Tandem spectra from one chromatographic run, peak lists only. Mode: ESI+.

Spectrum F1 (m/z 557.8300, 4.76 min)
{133.085, 9999}
{177.110, 5617}
{221.140, 2651}

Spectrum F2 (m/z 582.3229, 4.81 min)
{133.086, 380}
{579.311, 391}
{580.311, 426}
{582.322, 9999}

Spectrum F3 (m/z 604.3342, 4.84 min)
{133.086, 840}
{144.075, 820}
{177.113, 631}
{221.131, 673}
{601.324, 568}
{601.833, 732}
{602.317, 477}
{604.333, 9999}

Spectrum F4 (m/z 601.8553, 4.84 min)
{133.088, 4782}
{144.076, 4738}
{166.088, 4565}
{177.111, 9999}
{188.104, 7997}
{221.139, 6913}

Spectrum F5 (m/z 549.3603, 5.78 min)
{115.966, 425}
{549.361, 9999}

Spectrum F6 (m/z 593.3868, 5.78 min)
{593.387, 9999}

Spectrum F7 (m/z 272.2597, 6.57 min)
{104.070, 1645}
{272.258, 9999}

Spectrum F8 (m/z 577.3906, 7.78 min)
{577.391, 9999}
{577.879, 473}

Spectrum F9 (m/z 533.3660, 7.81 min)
{533.239, 367}
{533.367, 9999}

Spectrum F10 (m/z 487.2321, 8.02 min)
{142.939, 1141}
{365.146, 577}
{367.284, 594}
{401.164, 814}
{407.271, 478}
{419.176, 1132}
{420.182, 517}
{437.184, 839}
{487.231, 9999}

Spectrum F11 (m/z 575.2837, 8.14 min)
{149.024, 746}
{193.049, 542}
{455.337, 997}
{495.323, 779}
{575.284, 9999}

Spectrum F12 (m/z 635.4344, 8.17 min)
{339.157, 328}
{635.434, 9999}

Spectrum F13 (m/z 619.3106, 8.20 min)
{133.085, 285}
{499.364, 572}
{500.371, 280}
{617.368, 714}
{619.309, 9999}

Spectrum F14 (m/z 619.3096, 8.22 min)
{499.361, 657}
{500.358, 217}
{617.365, 553}
{619.309, 9999}

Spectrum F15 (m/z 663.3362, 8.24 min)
{133.085, 106}
{543.388, 714}
{544.390, 288}
{561.396, 124}
{661.397, 278}
{663.335, 9999}

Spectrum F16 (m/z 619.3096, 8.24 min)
{133.086, 187}
{499.362, 781}
{500.363, 306}
{539.347, 173}
{617.371, 514}
{619.309, 9999}

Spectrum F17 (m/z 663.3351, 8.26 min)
{133.083, 128}
{543.389, 353}
{544.383, 173}
{563.405, 135}
{661.396, 162}
{663.335, 9999}

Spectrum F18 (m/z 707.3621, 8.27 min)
{587.412, 383}
{605.425, 203}
{606.426, 292}
{607.429, 286}
{608.432, 158}
{707.361, 9999}

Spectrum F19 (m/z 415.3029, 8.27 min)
{132.100, 547}
{136.917, 519}
{309.276, 704}
{310.286, 511}
{415.303, 9999}

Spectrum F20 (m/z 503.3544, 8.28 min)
{503.354, 9999}

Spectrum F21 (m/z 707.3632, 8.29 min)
{587.403, 493}
{605.424, 242}
{606.428, 442}
{607.435, 560}
{705.416, 389}
{707.361, 9999}

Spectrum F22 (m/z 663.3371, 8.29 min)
{543.389, 478}
{544.397, 486}
{661.396, 1147}
{663.334, 9999}

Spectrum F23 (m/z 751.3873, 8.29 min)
{631.444, 348}
{650.448, 463}
{651.445, 536}
{751.389, 9999}

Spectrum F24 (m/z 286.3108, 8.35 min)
{284.332, 9999}
{286.311, 1059}

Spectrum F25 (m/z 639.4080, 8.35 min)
{561.408, 1063}
{639.406, 9999}

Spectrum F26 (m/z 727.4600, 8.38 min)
{641.353, 203}
{727.461, 9999}

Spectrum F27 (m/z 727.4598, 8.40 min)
{727.458, 9999}

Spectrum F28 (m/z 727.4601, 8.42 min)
{727.458, 9999}

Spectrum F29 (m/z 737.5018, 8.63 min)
{737.503, 9999}
{737.973, 470}

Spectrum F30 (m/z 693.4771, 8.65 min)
{133.083, 143}
{693.477, 9999}

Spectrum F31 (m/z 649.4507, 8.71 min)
{133.085, 893}
{177.115, 517}
{305.250, 682}
{649.449, 9999}

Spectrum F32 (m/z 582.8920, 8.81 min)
{133.086, 9999}
{144.075, 6191}
{166.087, 4235}
{177.115, 6240}
{221.138, 4284}
{289.166, 2807}
{333.194, 4211}
{377.208, 4011}
{581.337, 3408}

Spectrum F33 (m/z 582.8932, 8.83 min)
{133.085, 7782}
{144.074, 4316}
{166.086, 4133}
{177.110, 9999}
{188.104, 4316}
{210.115, 3283}
{333.189, 4133}
{581.344, 4924}

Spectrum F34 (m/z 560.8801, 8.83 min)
{133.086, 9999}
{144.076, 4101}
{166.088, 2016}
{177.112, 3982}
{221.136, 2512}
{289.164, 2563}
{305.250, 2392}
{333.191, 3093}
{334.196, 3008}
{377.218, 3930}
{413.297, 3281}
{419.229, 2016}
{463.251, 2170}
{558.350, 2170}

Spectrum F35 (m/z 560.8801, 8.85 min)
{133.085, 6225}
{144.076, 4990}
{166.086, 3542}
{177.111, 9999}
{188.106, 2539}
{289.163, 2307}
{333.182, 3042}
{377.215, 2988}
{413.290, 2505}
{414.288, 2093}
{525.287, 2129}

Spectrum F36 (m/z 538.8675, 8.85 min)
{124.084, 1916}
{133.085, 9999}
{144.077, 3715}
{166.088, 3789}
{177.113, 6342}
{221.138, 2392}
{289.162, 5410}
{333.191, 4934}
{340.319, 2956}
{375.201, 3000}
{377.216, 3789}
{378.219, 1783}
{421.248, 2125}
{525.288, 2109}

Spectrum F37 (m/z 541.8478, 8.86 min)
{133.085, 1026}
{144.076, 527}
{166.091, 738}
{177.110, 740}
{221.140, 219}
{289.165, 519}
{538.839, 259}
{541.846, 9999}

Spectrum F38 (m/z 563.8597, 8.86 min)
{133.082, 673}
{144.080, 739}
{177.111, 919}
{282.278, 925}
{561.400, 2914}
{563.859, 9999}

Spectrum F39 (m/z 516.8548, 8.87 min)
{133.085, 9999}
{144.076, 3249}
{177.112, 5829}
{188.100, 1302}
{210.118, 2253}
{221.140, 2910}
{289.165, 4519}
{333.188, 5786}
{347.167, 1323}
{377.218, 2297}
{378.214, 1827}
{419.223, 1466}
{463.250, 1805}
{507.283, 1378}

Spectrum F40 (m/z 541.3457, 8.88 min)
{133.085, 763}
{144.076, 573}
{166.087, 352}
{177.114, 395}
{221.139, 374}
{333.180, 450}
{334.207, 289}
{340.322, 428}
{377.209, 456}
{525.282, 363}
{538.351, 349}
{538.842, 458}
{541.345, 9999}

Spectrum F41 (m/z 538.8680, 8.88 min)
{133.086, 3220}
{144.076, 4357}
{166.088, 7675}
{177.112, 9999}
{188.103, 2905}
{221.140, 4165}
{333.184, 3728}
{340.324, 2856}
{377.217, 5180}
{419.227, 2541}
{525.276, 2517}

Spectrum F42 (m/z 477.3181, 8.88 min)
{127.035, 589}
{178.980, 524}
{337.159, 597}
{375.214, 455}
{474.350, 972}
{475.305, 1507}
{475.805, 1362}
{477.319, 9999}

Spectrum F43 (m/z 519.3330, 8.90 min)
{133.086, 282}
{144.076, 420}
{162.990, 561}
{166.089, 289}
{177.113, 765}
{282.280, 256}
{289.163, 512}
{333.189, 301}
{359.206, 557}
{375.217, 263}
{377.213, 395}
{516.832, 254}
{517.368, 952}
{519.331, 9999}

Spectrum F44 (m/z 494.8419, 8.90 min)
{117.091, 1798}
{124.080, 2866}
{133.086, 7587}
{144.075, 6020}
{166.090, 4797}
{177.111, 9999}
{221.137, 1907}
{289.163, 2602}
{333.187, 5742}
{334.187, 2014}
{375.205, 1894}
{377.214, 3764}
{421.247, 1930}
{463.256, 2195}

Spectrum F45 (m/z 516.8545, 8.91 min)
{133.087, 9999}
{144.074, 5493}
{155.101, 3181}
{166.089, 2929}
{177.112, 8144}
{188.100, 2746}
{221.140, 3181}
{261.220, 3662}
{289.166, 3318}
{305.246, 2746}
{333.188, 5468}
{334.191, 3203}
{377.214, 3662}
{427.310, 2746}

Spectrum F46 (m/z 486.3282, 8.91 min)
{133.086, 8490}
{144.075, 5444}
{177.113, 8559}
{289.163, 4787}
{333.190, 9999}
{377.210, 5771}
{427.208, 5312}

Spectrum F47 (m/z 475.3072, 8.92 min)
{133.085, 1135}
{144.076, 589}
{177.111, 525}
{221.140, 320}
{282.280, 216}
{289.160, 264}
{331.166, 302}
{333.189, 576}
{375.216, 427}
{377.215, 226}
{472.805, 233}
{473.344, 886}
{473.806, 218}
{475.306, 9999}

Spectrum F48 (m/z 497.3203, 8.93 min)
{133.085, 1128}
{144.076, 574}
{177.112, 652}
{188.102, 276}
{289.164, 315}
{333.186, 1297}
{375.208, 320}
{377.211, 591}
{385.256, 278}
{427.207, 456}
{481.268, 382}
{494.312, 446}
{494.812, 424}
{497.319, 9999}

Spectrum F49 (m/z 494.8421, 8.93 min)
{102.066, 2380}
{133.085, 5790}
{144.075, 6523}
{166.089, 3593}
{177.110, 9999}
{289.161, 3112}
{331.167, 3706}
{333.190, 6176}
{377.212, 5009}
{399.269, 2883}
{419.217, 2722}
{443.292, 2678}
{481.260, 4621}

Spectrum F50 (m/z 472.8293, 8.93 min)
{133.086, 9745}
{144.076, 8505}
{166.090, 2551}
{177.112, 9999}
{217.107, 2126}
{221.140, 3637}
{277.097, 2142}
{289.163, 3857}
{333.189, 6489}
{375.199, 2236}
{377.217, 4094}
{399.271, 2126}
{419.225, 3574}
{437.237, 2425}

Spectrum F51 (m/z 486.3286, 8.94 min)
{133.085, 9999}
{427.204, 5698}

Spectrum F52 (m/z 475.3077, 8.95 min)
{133.088, 613}
{144.074, 613}
{166.089, 268}
{282.278, 305}
{333.189, 405}
{375.213, 292}
{377.216, 373}
{472.296, 516}
{472.800, 382}
{473.343, 622}
{475.307, 9999}

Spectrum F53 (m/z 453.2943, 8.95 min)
{117.089, 406}
{133.087, 826}
{144.074, 504}
{333.192, 1122}
{377.213, 474}
{421.237, 558}
{437.238, 956}
{450.785, 701}
{453.294, 9999}

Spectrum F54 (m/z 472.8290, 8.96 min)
{133.086, 9999}
{144.075, 6362}
{177.111, 7782}
{289.165, 7089}
{333.191, 6035}

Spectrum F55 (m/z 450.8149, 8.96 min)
{133.086, 8036}
{144.077, 4978}
{177.112, 9999}
{189.045, 2137}
{199.092, 2117}
{221.141, 2372}
{233.071, 2097}
{289.165, 4234}
{333.189, 8133}
{375.203, 2097}
{377.221, 3118}
{391.195, 2352}
{419.227, 4057}

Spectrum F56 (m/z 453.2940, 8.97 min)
{133.085, 352}
{144.076, 343}
{177.116, 349}
{289.164, 321}
{333.191, 566}
{375.190, 401}
{377.217, 529}
{419.216, 334}
{437.241, 520}
{450.290, 324}
{453.293, 9999}

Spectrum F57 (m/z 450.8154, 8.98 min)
{133.084, 7622}
{177.112, 6067}
{333.182, 6698}
{428.261, 5386}
{437.235, 9999}

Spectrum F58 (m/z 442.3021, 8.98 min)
{311.296, 9999}

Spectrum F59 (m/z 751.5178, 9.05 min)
{384.752, 110}
{751.517, 9999}

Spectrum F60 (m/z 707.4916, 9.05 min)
{133.087, 67}
{707.492, 9999}

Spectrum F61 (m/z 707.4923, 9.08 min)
{707.492, 9999}

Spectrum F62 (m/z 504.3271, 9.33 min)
{133.088, 1005}
{144.077, 580}
{166.087, 763}
{188.100, 527}
{221.142, 744}
{289.163, 512}
{333.193, 541}
{377.215, 590}
{501.321, 648}
{504.329, 9999}

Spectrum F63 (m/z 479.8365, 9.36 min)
{133.088, 7978}
{144.078, 4821}
{166.088, 5639}
{177.114, 9999}
{333.190, 8012}
{377.213, 5175}
{421.235, 5000}

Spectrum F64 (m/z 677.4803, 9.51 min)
{283.264, 453}
{677.481, 9999}

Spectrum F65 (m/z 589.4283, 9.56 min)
{341.301, 146}
{589.429, 9999}

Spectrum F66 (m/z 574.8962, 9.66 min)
{133.084, 8368}
{144.075, 8808}
{166.089, 5000}
{177.110, 5170}
{221.135, 4284}
{283.267, 9286}
{333.184, 5034}
{377.211, 3979}
{421.237, 3911}
{573.386, 9999}

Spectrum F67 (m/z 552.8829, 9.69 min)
{133.086, 9999}
{144.077, 2905}
{166.092, 5156}
{177.113, 8324}
{221.137, 3637}
{283.265, 3901}
{289.161, 6440}
{333.190, 4711}

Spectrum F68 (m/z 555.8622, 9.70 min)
{133.086, 1116}
{283.260, 702}
{333.190, 810}
{555.863, 9999}

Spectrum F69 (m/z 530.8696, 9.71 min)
{124.078, 2057}
{133.086, 9999}
{144.076, 6659}
{166.088, 4397}
{177.113, 8398}
{188.101, 2358}
{221.138, 4980}
{333.188, 5000}
{377.219, 7265}
{419.230, 2320}
{441.312, 2302}
{481.257, 3020}
{525.285, 3093}
{526.276, 2396}

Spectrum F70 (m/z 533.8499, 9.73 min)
{133.085, 613}
{166.090, 1348}
{177.112, 1091}
{283.267, 958}
{377.215, 1225}
{531.379, 588}
{533.847, 9999}

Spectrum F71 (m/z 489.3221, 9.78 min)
{133.085, 871}
{144.077, 501}
{177.113, 550}
{221.139, 367}
{289.163, 501}
{333.188, 480}
{375.200, 340}
{377.215, 346}
{419.240, 504}
{443.292, 404}
{457.313, 346}
{481.261, 880}
{487.367, 413}
{489.322, 9999}

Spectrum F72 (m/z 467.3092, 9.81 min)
{133.088, 577}
{177.114, 702}
{333.192, 920}
{467.308, 9999}

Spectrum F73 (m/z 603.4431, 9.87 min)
{603.445, 9999}

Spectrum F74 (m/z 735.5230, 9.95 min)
{735.523, 9999}
{735.973, 337}

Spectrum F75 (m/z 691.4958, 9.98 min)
{177.112, 135}
{691.497, 9999}

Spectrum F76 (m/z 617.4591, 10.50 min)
{615.431, 296}
{617.460, 9999}

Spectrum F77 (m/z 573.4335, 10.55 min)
{571.418, 146}
{573.435, 9999}

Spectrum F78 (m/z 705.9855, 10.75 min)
{133.086, 9999}
{144.075, 3244}
{166.089, 5488}
{177.112, 5585}
{221.140, 4104}
{289.163, 3889}
{377.220, 2839}
{471.327, 3794}
{507.279, 3269}

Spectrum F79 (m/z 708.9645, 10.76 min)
{133.085, 592}
{134.087, 736}
{144.076, 692}
{166.087, 1073}
{177.117, 626}
{188.103, 784}
{701.407, 469}
{708.966, 9999}

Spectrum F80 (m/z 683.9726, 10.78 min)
{117.090, 3410}
{133.087, 9999}
{144.077, 8691}
{155.097, 4460}
{166.092, 5385}
{177.112, 8539}
{188.101, 2973}
{197.230, 3308}
{221.136, 2744}
{232.128, 3308}
{309.196, 2795}
{377.216, 5820}

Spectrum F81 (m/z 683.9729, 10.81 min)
{133.086, 9999}
{144.076, 4267}
{155.097, 6000}
{166.090, 7597}
{177.112, 9101}
{188.106, 6533}
{221.137, 7734}
{232.134, 3601}
{377.214, 8500}
{421.244, 6865}
{657.358, 3701}

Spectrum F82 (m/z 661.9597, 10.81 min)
{133.085, 9491}
{144.076, 9999}
{166.090, 7436}
{177.112, 8227}
{188.108, 5434}
{210.116, 3266}
{221.139, 2956}
{232.124, 3042}
{333.186, 3972}
{377.216, 3606}
{421.242, 4338}
{457.313, 3210}

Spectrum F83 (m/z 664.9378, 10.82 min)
{133.084, 1292}
{144.079, 572}
{166.097, 441}
{177.112, 640}
{188.105, 930}
{232.132, 596}
{377.206, 461}
{664.939, 9999}

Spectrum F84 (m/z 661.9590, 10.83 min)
{124.081, 2141}
{133.087, 9999}
{144.077, 4052}
{166.088, 6923}
{177.113, 5795}
{178.113, 2065}
{188.104, 4052}
{210.117, 2868}
{221.134, 2218}
{333.187, 3957}
{377.215, 3308}
{657.372, 2600}
{659.469, 5449}

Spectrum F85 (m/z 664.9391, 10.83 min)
{133.087, 1140}
{144.076, 702}
{166.090, 589}
{177.116, 441}
{199.096, 334}
{232.127, 422}
{657.372, 359}
{664.940, 9999}

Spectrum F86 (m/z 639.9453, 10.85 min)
{133.085, 9213}
{144.077, 7587}
{166.088, 9970}
{167.093, 3418}
{177.112, 9999}
{188.103, 3950}
{221.139, 7680}
{265.164, 5580}
{283.266, 4638}
{311.290, 7807}

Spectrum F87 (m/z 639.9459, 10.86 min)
{97.103, 1878}
{133.086, 6293}
{144.077, 9066}
{155.094, 1814}
{166.091, 7084}
{177.115, 9999}
{221.136, 2010}
{284.267, 1721}
{311.294, 1577}
{333.188, 1971}
{377.215, 2929}
{421.238, 2734}
{456.340, 2024}
{613.338, 1484}

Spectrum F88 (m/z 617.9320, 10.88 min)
{133.086, 4401}
{144.074, 4128}
{166.090, 4143}
{177.112, 7768}
{188.102, 3108}
{221.137, 4301}
{289.161, 1813}
{314.750, 1770}
{333.190, 1827}
{377.215, 4128}
{421.240, 5512}
{613.339, 3884}
{614.341, 1986}
{615.450, 9999}

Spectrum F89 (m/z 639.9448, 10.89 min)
{133.086, 5737}
{144.077, 4746}
{166.090, 9999}
{177.111, 6987}
{188.106, 3374}
{377.210, 4914}

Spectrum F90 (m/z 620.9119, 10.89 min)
{133.087, 408}
{144.077, 378}
{166.090, 427}
{177.112, 1180}
{178.117, 364}
{188.101, 327}
{221.137, 267}
{333.198, 350}
{375.193, 243}
{377.219, 364}
{441.310, 243}
{527.386, 260}
{620.910, 9999}

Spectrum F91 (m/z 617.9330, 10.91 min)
{133.084, 9999}
{144.077, 9677}
{177.113, 6601}
{178.117, 2087}
{188.100, 2580}
{221.136, 2485}
{289.163, 2068}
{333.182, 6508}
{377.216, 6923}
{421.242, 4553}
{457.309, 2334}
{499.364, 3340}
{615.441, 3908}

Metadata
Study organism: Homo sapiens
Mass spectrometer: maXis
Preparation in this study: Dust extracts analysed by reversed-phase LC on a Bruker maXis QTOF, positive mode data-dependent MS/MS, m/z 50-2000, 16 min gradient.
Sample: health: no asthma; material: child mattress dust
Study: Mattress Dust
